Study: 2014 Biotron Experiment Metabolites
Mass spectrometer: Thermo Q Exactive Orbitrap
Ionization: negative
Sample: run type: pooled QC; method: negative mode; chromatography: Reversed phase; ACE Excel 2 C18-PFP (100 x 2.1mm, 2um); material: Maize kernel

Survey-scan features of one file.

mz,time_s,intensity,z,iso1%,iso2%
112.9536,424,3.5e4,-,-,-
140.9861,424,2.9e4,-,-,-
181.9319,424,1.6e4,-,-,-
259.9184,424,1.5e4,-,-,-
112.9594,424,1.7e4,-,-,-
196.8847,424,1.5e4,-,-,-
256.9202,424,2.4e4,-,-,-
78.9585,425,3.5e4,-,-,-
90.9802,425,3.1e4,-,-,-
125.0242,425,2.2e4,-,-,-
146.9610,426,1.6e5,-,-,-
203.0925,426,2.0e4,-,-,-
112.9725,426,5.9e4,-,-,-
90.9938,426,5.2e4,-,-,-
147.9420,427,1.5e4,-,-,-
90.9810,427,2.3e4,-,-,-
113.0175,427,3.6e4,-,-,-
91.0261,427,3.2e4,-,-,-
139.0036,427,2.2e4,-,-,-
129.0305,428,1.6e4,-,-,-
91.0126,429,5.0e4,-,-,-
174.9811,429,1.8e4,-,-,-
112.9533,429,3.5e4,-,-,-
90.9799,429,3.1e4,-,-,-
91.0217,429,1.7e4,-,-,-
129.0558,431,2.4e4,-,-,-
122.0359,431,1.5e4,-,-,-
113.0171,431,3.5e4,-,-,-
442.8936,431,2.2e4,-,-,-
246.8858,431,1.9e4,-,-,-
302.8947,431,1.6e4,-,-,-
146.9610,432,1.5e5,-,-,-
327.9056,432,1.9e4,-,-,-
112.9722,432,6.0e4,-,-,-
90.9936,432,5.4e4,-,-,-
111.0086,432,2.8e4,-,-,-
92.0249,433,1.9e4,-,-,-
282.9362,433,1.8e4,-,-,-
90.9799,433,3.1e4,-,-,-
122.0247,433,2.8e4,-,-,-
112.9534,433,3.5e4,-,-,-
488.8934,434,1.8e4,-,-,-
115.0034,434,1.5e4,-,-,-
91.0261,434,2.8e4,-,-,-
112.9546,434,2.5e4,-,-,-
113.0173,435,3.4e4,-,-,-
174.9339,436,3.9e4,-,-,-
213.0378,436,2.1e4,-,-,-
145.0505,437,1.1e5,-,-,-
90.9916,437,2.6e4,-,-,-
112.9535,437,3.5e4,-,-,-
75.0081,437,6.7e4,-,-,-
199.0067,438,4.3e4,-,-,-
266.8475,438,1.8e4,-,-,-
112.9597,438,2.3e4,-,-,-
167.0324,439,2.7e4,-,-,-
201.0768,439,1.5e4,-,-,-
109.0405,440,2.5e4,-,-,-
220.9655,440,3.7e4,-,-,-
156.9253,440,2.4e4,-,-,-
91.0126,441,4.4e4,-,-,-
145.0505,441,1.4e5,-,-,-
219.0872,441,1.8e4,-,-,-
367.9062,441,1.5e4,-,-,-
174.9811,442,1.5e4,-,-,-
75.0081,442,6.6e4,-,-,-
113.0117,442,2.0e4,-,-,-
140.9861,443,3.5e4,-,-,-
100.9332,443,1.9e4,-,-,-
235.0195,443,2.5e4,-,-,-
111.0087,443,2.4e4,-,-,-
96.9597,443,1.8e5,-,-,-
135.0199,444,1.7e4,-,-,-
78.9585,444,3.0e4,-,-,-
452.8716,444,1.7e4,-,-,-
127.0400,444,1.7e4,-,-,-
113.0104,444,2.5e4,-,-,-
91.0213,444,2.0e4,-,-,-
247.9229,445,1.6e4,-,-,-
112.9723,445,6.0e4,-,-,-
145.9306,445,3.5e4,-,-,-
187.0610,445,1.6e4,-,-,-
113.0173,446,3.7e4,-,-,-
75.0081,446,7.5e4,-,-,-
174.9497,446,2.9e4,-,-,-
112.9532,446,4.0e4,-,-,-
266.8475,447,2.5e4,-,-,-
112.9604,447,2.3e4,-,-,-
120.0202,447,1.7e4,-,-,-
384.8844,447,3.2e4,-,-,-
328.8607,447,1.9e4,-,-,-
146.9610,448,1.8e5,-,-,-
209.9268,448,4.1e4,-,-,-
113.0173,448,3.4e4,-,-,-
91.0126,448,5.1e4,-,-,-
91.0259,448,3.0e4,-,-,-
145.9417,448,1.8e4,-,-,-
129.9363,449,1.5e4,-,-,-
94.9247,449,1.7e4,-,-,-
90.9937,450,4.7e4,-,-,-
90.9851,451,1.9e4,-,-,-
83.0245,451,1.5e5,-,-,-
113.0169,451,3.6e4,-,-,-
91.0259,451,3.1e4,-,-,-
78.9585,452,3.7e4,-,-,-
90.9844,452,1.7e4,-,-,-
155.0348,453,1.5e4,-,-,-
174.9497,454,2.7e4,-,-,-
146.9610,454,1.5e5,-,-,-
112.9545,455,3.3e4,-,-,-
90.9808,455,2.9e4,-,-,-
324.9074,455,1.6e4,-,-,-
173.0816,456,2.2e4,-,-,-
205.9358,456,2.1e4,-,-,-
136.9323,456,1.7e4,-,-,-
384.8618,456,2.3e4,-,-,-
174.9814,457,1.6e4,-,-,-
316.8746,457,2.7e4,-,-,-
203.0924,457,1.5e4,-,-,-
120.0201,457,2.0e4,-,-,-
488.8942,457,1.8e4,-,-,-
275.9181,458,1.8e4,-,-,-
390.9009,458,2.8e4,-,-,-
242.8996,458,1.5e4,-,-,-
146.9610,459,1.8e5,-,-,-
113.0175,459,3.7e4,-,-,-
91.0262,459,3.0e4,-,-,-
582.8806,459,2.2e4,-,-,-
588.8962,459,1.8e4,-,-,-
174.9497,460,2.8e4,-,-,-
228.9024,460,1.5e4,-,-,-
90.9800,461,3.2e4,-,-,-
174.9819,461,1.8e4,-,-,-
91.0260,462,3.3e4,-,-,-
208.3836,462,1.7e4,-,-,-
332.0472,463,5.7e4,1,18,28
296.0707,463,2.9e4,-,-,-
224.9990,463,1.7e4,-,-,-
400.0341,463,1.6e4,-,-,-
608.0072,463,1.5e4,-,-,-
428.0261,463,1.5e4,-,-,-
336.0589,463,1.6e5,1,17,-
410.0628,463,1.3e5,1,22,-
404.0455,463,7.9e4,1,27,-
352.0313,463,7.7e4,1,19,-
472.0340,463,5.7e4,1,26,-
273.0822,463,3.4e4,-,-,-
435.1914,463,2.7e4,-,-,-
197.0290,463,2.4e4,-,-,-
546.0375,463,2.3e4,-,-,-
111.0070,463,2.3e4,-,-,-
394.0473,463,2.1e4,-,-,-
212.9788,463,1.9e4,-,-,-
127.0400,463,1.8e4,-,-,-
179.0559,463,1.5e4,-,-,-
181.0714,463,1.5e4,-,-,-
420.0187,464,4.5e4,1,11,-
172.0979,464,2.8e4,-,-,-
360.0392,464,2.7e4,-,-,-
218.9995,464,2.6e4,-,-,-
503.1795,464,2.3e4,-,-,-
341.0694,464,1.7e4,-,-,-
114.0025,464,1.7e4,-,-,-
262.9758,464,1.6e4,-,-,-
478.0514,464,5.5e4,1,28,-
264.0600,464,4.5e4,-,-,-
488.0063,464,1.9e4,-,-,-
326.0604,465,4.3e4,-,-,-
540.0207,465,3.1e4,-,-,-
130.9925,465,1.5e4,-,-,-
78.9585,465,3.3e4,-,-,-
151.0124,465,2.3e4,-,-,-
112.9725,466,5.7e4,-,-,-
90.9938,466,4.6e4,-,-,-
83.0358,466,3.4e4,-,-,-
113.0109,466,2.3e4,-,-,-
137.0061,466,1.8e4,-,-,-
88.9875,466,1.3e5,-,-,-
113.0164,466,3.0e4,-,-,-
91.0215,466,1.9e4,-,-,-
146.9610,467,1.6e5,-,-,-
160.9401,467,1.6e4,-,-,-
112.9546,468,3.5e4,-,-,-
106.0408,468,2.5e4,-,-,-
91.0263,468,3.4e4,-,-,-
272.9441,469,1.7e4,-,-,-
207.9311,469,1.7e5,-,-,-
156.8950,469,1.6e4,-,-,-
146.9610,470,1.6e5,-,-,-
112.9598,470,1.9e4,-,-,-
90.9852,470,1.7e4,-,-,-
244.9392,470,1.6e4,-,-,-
119.0249,471,1.5e4,-,-,-
111.0086,471,2.5e4,-,-,-
90.9808,472,2.9e4,-,-,-
113.0163,472,2.9e4,-,-,-
318.9517,472,1.5e4,-,-,-
180.9236,473,7.8e4,-,-,-
174.9497,473,3.3e4,-,-,-
244.8973,473,2.0e4,-,-,-
